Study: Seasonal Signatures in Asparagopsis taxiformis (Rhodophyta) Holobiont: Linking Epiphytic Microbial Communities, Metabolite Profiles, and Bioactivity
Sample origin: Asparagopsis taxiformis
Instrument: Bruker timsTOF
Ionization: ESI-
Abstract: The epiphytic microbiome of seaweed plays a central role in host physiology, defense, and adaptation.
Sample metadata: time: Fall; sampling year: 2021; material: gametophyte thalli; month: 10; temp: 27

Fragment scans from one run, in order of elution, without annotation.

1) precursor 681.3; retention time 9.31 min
Mass,rel. int.
126.9,100
681.3,74
681.4,18
205.2,16
539.8,15

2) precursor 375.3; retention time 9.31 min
Mass,rel. int.
281.3,100

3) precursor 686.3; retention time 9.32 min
Mass,rel. int.
312.3,100
126.9,63
641.6,27
648.1,23

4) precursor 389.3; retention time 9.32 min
Mass,rel. int.
297.2,100

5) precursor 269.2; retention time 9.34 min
Mass,rel. int.
269.2,100
124.1,4

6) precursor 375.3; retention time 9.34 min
Mass,rel. int.
126.9,100

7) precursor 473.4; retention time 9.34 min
Mass,rel. int.
473.4,100
219.1,38

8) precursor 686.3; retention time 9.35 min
Mass,rel. int.
641.6,100
312.3,95
126.9,91
285.0,29

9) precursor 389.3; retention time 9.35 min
Mass,rel. int.
329.3,100

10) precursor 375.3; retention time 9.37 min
Mass,rel. int.
329.3,100

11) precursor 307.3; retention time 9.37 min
Mass,rel. int.
307.3,100
220.1,27

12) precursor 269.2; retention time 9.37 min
Mass,rel. int.
269.3,100
269.3,14

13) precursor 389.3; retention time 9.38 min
Mass,rel. int.
329.3,100

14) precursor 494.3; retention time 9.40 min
Mass,rel. int.
138.1,100
363.2,21
164.0,9
433.2,6
433.3,6
434.3,5
435.3,5

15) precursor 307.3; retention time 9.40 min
Mass,rel. int.
307.3,100
306.2,28

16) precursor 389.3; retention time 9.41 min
Mass,rel. int.
329.3,100

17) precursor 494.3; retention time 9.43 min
Mass,rel. int.
138.1,100
164.0,22
363.2,17
433.3,15
182.0,9
165.0,6
434.3,6
164.1,5

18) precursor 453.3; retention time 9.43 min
Mass,rel. int.
407.3,100
389.3,66
408.3,45
409.3,20
390.3,13

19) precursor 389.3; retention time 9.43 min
Mass,rel. int.
329.3,100
329.3,85

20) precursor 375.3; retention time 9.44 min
Mass,rel. int.
152.1,100

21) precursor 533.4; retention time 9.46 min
Mass,rel. int.
473.4,100
126.9,60
474.4,50
192.1,17
475.4,12
400.3,8
533.4,7

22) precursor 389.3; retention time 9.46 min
Mass,rel. int.
329.3,100

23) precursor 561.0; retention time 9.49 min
Mass,rel. int.
126.9,100
255.2,71

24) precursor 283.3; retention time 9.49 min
Mass,rel. int.
283.3,100
221.1,12

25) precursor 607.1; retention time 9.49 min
Mass,rel. int.
126.9,100

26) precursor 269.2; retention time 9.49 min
Mass,rel. int.
269.2,100

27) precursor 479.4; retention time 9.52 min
Mass,rel. int.
126.9,100

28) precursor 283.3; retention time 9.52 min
Mass,rel. int.
283.3,100
282.3,33

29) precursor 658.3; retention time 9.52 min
Mass,rel. int.
126.9,100
269.2,83

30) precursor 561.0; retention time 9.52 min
Mass,rel. int.
501.4,100
255.2,84
126.9,79
255.2,71

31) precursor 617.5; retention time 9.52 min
Mass,rel. int.
601.5,100
531.4,76
617.5,69
363.2,59
126.9,39
602.5,35
532.4,29

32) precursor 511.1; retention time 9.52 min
Mass,rel. int.
126.9,100
509.3,55

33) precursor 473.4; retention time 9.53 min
Mass,rel. int.
473.4,100
457.4,18

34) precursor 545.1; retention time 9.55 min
Mass,rel. int.
467.2,100

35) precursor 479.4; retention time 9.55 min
Mass,rel. int.
389.3,100

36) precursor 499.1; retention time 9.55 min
Mass,rel. int.
365.2,100
435.3,66

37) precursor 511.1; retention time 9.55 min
Mass,rel. int.
509.3,100
424.2,63
160.1,60

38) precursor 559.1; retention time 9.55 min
Mass,rel. int.
126.9,100

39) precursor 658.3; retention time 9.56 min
Mass,rel. int.
126.9,100

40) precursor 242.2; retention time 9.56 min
Mass,rel. int.
225.1,100
181.2,61
242.2,55

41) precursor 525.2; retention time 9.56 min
Mass,rel. int.
389.3,100
126.9,92

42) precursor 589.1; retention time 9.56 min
Mass,rel. int.
126.9,100
533.4,49
255.2,39
257.2,29
258.2,29
534.4,26

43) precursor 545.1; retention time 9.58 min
Mass,rel. int.
126.9,100

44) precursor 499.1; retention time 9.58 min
Mass,rel. int.
255.2,100

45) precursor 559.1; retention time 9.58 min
Mass,rel. int.
126.9,100
255.2,53

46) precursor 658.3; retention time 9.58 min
Mass,rel. int.
126.9,100

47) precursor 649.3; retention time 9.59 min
Mass,rel. int.
126.9,100

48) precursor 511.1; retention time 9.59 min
Mass,rel. int.
126.9,100

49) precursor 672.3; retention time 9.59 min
Mass,rel. int.
126.9,100
282.3,78
284.3,59
488.3,55
151.0,53
448.2,42

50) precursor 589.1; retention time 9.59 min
Mass,rel. int.
255.2,100
256.2,93
533.4,62
113.0,60
283.3,46

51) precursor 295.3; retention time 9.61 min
Mass,rel. int.
295.3,100

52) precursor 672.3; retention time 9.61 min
Mass,rel. int.
126.9,100
284.3,92
448.2,77
189.0,50
282.3,48
593.3,46

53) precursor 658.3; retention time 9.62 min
Mass,rel. int.
126.9,100
448.2,81
611.3,78
240.1,60
429.2,59

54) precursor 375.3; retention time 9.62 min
Mass,rel. int.
281.3,100

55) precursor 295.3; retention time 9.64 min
Mass,rel. int.
295.3,100
294.2,5

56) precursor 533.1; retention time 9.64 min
Mass,rel. int.
473.4,100
474.4,32
533.3,12
475.4,8
126.9,6
312.3,5

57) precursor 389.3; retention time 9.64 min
Mass,rel. int.
295.3,100

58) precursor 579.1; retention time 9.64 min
Mass,rel. int.
126.9,100

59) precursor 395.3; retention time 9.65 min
Mass,rel. int.
117.0,100

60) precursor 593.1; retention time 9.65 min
Mass,rel. int.
533.4,100
161.1,79

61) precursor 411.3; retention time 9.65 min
Mass,rel. int.
411.3,100
396.3,35

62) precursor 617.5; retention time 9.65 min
Mass,rel. int.
601.4,100
531.4,54
363.2,47
602.5,38
532.4,37
533.4,22
617.5,19
617.5,17
603.4,15
126.9,14
120.5,13

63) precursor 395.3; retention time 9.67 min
Mass,rel. int.
117.0,100
100.0,84
